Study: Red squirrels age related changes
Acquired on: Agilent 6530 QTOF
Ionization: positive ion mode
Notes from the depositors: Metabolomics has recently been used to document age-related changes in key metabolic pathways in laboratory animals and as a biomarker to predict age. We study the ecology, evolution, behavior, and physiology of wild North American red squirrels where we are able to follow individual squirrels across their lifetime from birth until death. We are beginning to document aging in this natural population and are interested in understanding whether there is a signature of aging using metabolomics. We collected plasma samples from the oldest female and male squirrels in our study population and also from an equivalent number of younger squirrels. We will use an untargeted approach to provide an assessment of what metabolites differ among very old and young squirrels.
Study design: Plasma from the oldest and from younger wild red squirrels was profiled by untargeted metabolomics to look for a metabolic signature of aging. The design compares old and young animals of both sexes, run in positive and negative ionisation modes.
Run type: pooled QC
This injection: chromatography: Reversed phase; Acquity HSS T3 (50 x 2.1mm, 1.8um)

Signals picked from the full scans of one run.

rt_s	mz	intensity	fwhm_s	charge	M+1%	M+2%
931	477.214	3.4e3	4	1	31	-
931	532.952	3.2e3	11	-	-	-
932	530.961	4.6e3	13	3	72	-
932	532.617	3.8e3	14	-	-	-
934	207.136	5.4e3	6	1	17	-
934	295.153	2.9e3	6	-	-	-
934	233.152	4.7e3	5	1	20	-
935	193.157	2.6e3	5	-	-	-
935	143.960	6.8e3	16	-	-	-
935	391.210	3.4e3	11	-	-	-
935	365.232	3.1e3	5	1	29	-
936	387.216	7.4e3	5	1	26	-
936	194.118	5.6e3	7	-	-	-
937	347.222	9.4e3	5	1	25	-
937	369.205	5.0e3	5	-	-	-
937	515.286	5.1e3	5	-	-	-
937	168.983	3.2e3	282	-	-	-
937	537.267	2.6e3	9	-	-	-
939	547.293	3.5e3	15	3	85	-
939	225.146	2.7e3	8	-	-	-
940	545.638	3.7e3	14	3	72	-
942	143.994	3.2e3	4	-	-	-
943	201.091	2.7e3	3	-	-	-
943	251.128	4.1e3	6	-	-	-
943	513.270	2.5e3	5	-	-	-
944	337.237	4.2e3	10	1	27	-
947	365.232	3.4e3	6	1	31	-
947	387.214	1.1e4	6	1	25	-
947	561.968	3.0e3	18	3	77	-
948	560.312	3.2e3	14	3	74	-
948	562.297	2.4e3	4	-	-	-
949	315.137	4.0e3	5	1	27	-
949	535.252	3.7e3	11	1	34	-
951	172.977	1.5e4	679	-	-	-
951	235.164	8.1e3	6	-	-	-
952	158.155	2.4e3	6	-	-	-
954	143.994	3.2e3	6	-	-	-
954	211.132	2.4e3	6	-	-	-
955	537.268	3.1e3	12	1	32	-
956	277.142	1.0e4	5	1	19	-
956	255.161	7.3e3	5	1	17	37
957	186.985	3.3e3	75	-	-	-
957	272.187	2.4e3	5	-	-	-
957	387.215	2.6e3	6	-	-	-
958	574.987	3.5e3	11	-	-	-
959	237.147	8.4e3	5	-	-	-
959	140.994	2.9e3	16	-	-	-
960	226.181	1.2e4	5	1	19	-
961	479.265	4.3e3	6	1	37	-
961	303.232	3.4e3	6	1	23	-
961	519.259	2.7e3	5	1	36	-
964	271.087	8.6e3	5	-	-	-
964	209.116	6.6e3	5	-	-	-
964	245.116	6.1e3	6	1	18	-
964	133.558	5.3e3	6	-	-	-
964	272.079	3.3e3	5	-	-	-
964	223.133	7.9e3	9	-	-	-
964	282.079	2.6e3	6	-	-	-
965	255.165	4.3e3	6	-	-	-
966	295.189	3.9e3	7	1	21	17
967	277.143	7.4e3	5	1	16	-
969	207.136	4.3e3	5	-	-	-
969	197.153	2.8e3	7	-	-	-
970	237.147	9.3e3	7	1	16	-
970	185.153	2.7e3	8	-	-	-
972	281.173	9.3e3	5	-	-	-
972	319.232	3.9e3	4	-	-	-
972	274.185	3.6e3	5	-	-	-
972	301.217	3.4e3	6	-	-	-
972	551.219	2.5e3	5	1	32	-
972	535.252	7.7e3	5	1	29	-
972	463.270	4.9e3	5	1	33	10
972	521.272	4.4e3	5	1	29	-
972	301.215	3.6e3	6	-	-	-
972	536.254	2.8e3	5	-	-	-
973	477.250	3.0e3	6	1	38	-
973	269.227	2.7e3	4	-	-	-
974	235.166	2.8e3	5	-	-	-
977	348.274	5.7e3	5	-	-	-
977	186.985	3.2e3	22	1	16	17
977	140.993	3.0e3	15	-	-	-
980	183.080	2.5e3	6	-	-	-
981	421.274	4.3e3	5	1	32	-
982	515.297	5.1e3	5	1	30	-
983	573.232	2.9e3	5	1	33	-
984	777.693	6.0e3	5	1	17	-
984	551.249	2.6e3	5	-	-	-
986	384.275	1.1e4	5	1	25	-
990	257.175	3.1e3	4	1	19	-
991	457.244	6.7e3	5	1	30	10
991	282.213	4.1e3	6	-	-	-
991	248.100	4.1e3	5	2	26	-
991	479.229	1.4e4	5	-	-	-
992	139.966	2.9e3	27	-	-	-
994	171.138	2.9e3	6	-	-	-
994	376.270	2.9e3	6	-	-	-
994	277.181	7.5e3	5	1	21	-
994	299.165	4.5e3	4	1	26	-
994	193.122	3.5e3	6	-	-	-
995	330.264	4.2e3	9	1	22	10
